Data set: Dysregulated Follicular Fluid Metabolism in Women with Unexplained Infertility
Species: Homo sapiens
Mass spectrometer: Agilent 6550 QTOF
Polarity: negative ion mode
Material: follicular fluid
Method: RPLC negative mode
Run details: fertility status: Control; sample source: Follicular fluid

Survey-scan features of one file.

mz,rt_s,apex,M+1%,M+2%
138.961,1086,4.3e2,-,-
317.821,1086,3.3e2,-,-
299.822,1086,3.2e2,-,-
145.880,1086,2.8e2,-,-
144.062,1087,4.8e2,-,-
141.865,1089,9.9e2,-,-
212.885,1089,7.8e2,-,-
220.981,1089,5.4e2,-,-
159.848,1090,7.1e2,-,-
268.905,1090,5.8e2,-,-
144.989,1090,5.4e2,-,-
120.935,1090,4.2e2,-,-
136.978,1090,4.0e2,-,-
236.911,1091,1.2e3,-,-
217.845,1091,9.0e2,-,-
172.877,1091,8.1e2,-,-
238.888,1091,5.3e2,-,-
191.013,1091,3.5e2,-,-
232.923,1092,8.2e2,-,-
222.915,1092,7.3e2,-,-
278.876,1093,4.3e2,-,-
180.854,1093,3.9e2,-,-
118.923,1094,4.3e2,-,-
177.838,1095,7.5e2,-,-
190.886,1095,6.1e2,-,-
148.945,1095,5.7e2,-,-
242.981,1095,4.0e2,-,-
129.889,1096,6.9e2,-,-
159.855,1096,6.1e2,-,-
208.981,1096,4.4e2,-,-
152.855,1096,3.3e2,-,-
346.884,1097,1.2e3,-,-
228.954,1097,7.6e2,-,-
194.984,1097,4.7e2,-,-
210.835,1097,4.6e2,-,-
208.846,1097,4.3e2,-,-
322.734,1097,4.1e2,-,-
272.898,1098,1.1e3,-,-
192.881,1098,7.6e2,-,-
216.916,1098,5.8e2,-,-
130.963,1098,4.7e2,-,-
266.791,1099,6.8e2,-,-
206.862,1099,4.8e2,-,-
310.907,1099,4.5e2,-,-
320.736,1099,3.4e2,-,-
138.916,1102,1.1e3,-,-
235.927,1102,6.2e2,-,-
171.013,1102,4.6e2,-,-
114.930,1102,2.8e2,-,-
162.993,1103,6.5e2,-,-
218.985,1103,4.3e2,-,-
314.875,1103,4.2e2,-,-
176.993,1103,3.1e2,-,-
228.840,1104,8.7e2,-,-
208.898,1104,7.8e2,-,-
258.916,1104,6.7e2,-,-
264.987,1104,4.3e2,-,-
244.978,1104,3.8e2,-,-
166.990,1104,2.8e2,-,-
253.821,1105,8.5e2,-,-
176.832,1105,6.6e2,-,-
154.987,1105,6.4e2,-,-
168.985,1105,5.8e2,-,-
312.873,1105,5.0e2,-,-
256.817,1106,5.6e2,-,-
312.903,1106,5.0e2,-,-
270.792,1106,4.9e2,-,-
178.837,1106,3.3e2,-,-
198.997,1106,3.2e2,-,-
202.824,1107,6.9e2,-,-
261.807,1107,5.1e2,-,-
281.241,1107,3.7e2,-,-
203.827,1107,3.1e2,-,-
242.981,1108,3.7e2,-,-
406.894,1109,1.0e3,-,-
112.902,1109,6.8e2,-,-
196.939,1109,5.0e2,-,-
182.984,1109,3.8e2,-,-
172.876,1110,6.4e2,-,-
230.835,1110,5.8e2,-,-
248.918,1110,5.1e2,-,-
229.869,1110,4.2e2,-,-
180.984,1111,1.2e3,-,-
141.865,1111,9.0e2,-,-
238.886,1111,5.3e2,-,-
317.825,1111,3.8e2,-,-
346.883,1113,1.1e3,-,-
196.979,1113,6.7e2,-,-
230.839,1114,5.4e2,-,-
315.827,1114,4.8e2,-,-
254.761,1114,4.5e2,-,-
232.926,1115,9.1e2,-,-
356.912,1115,5.4e2,-,-
320.736,1115,4.1e2,-,-
272.902,1116,1.1e3,-,-
210.943,1116,9.9e2,-,-
134.913,1116,8.3e2,-,-
232.921,1116,7.0e2,-,-
262.777,1117,1.3e3,-,-
206.818,1117,4.2e2,-,-
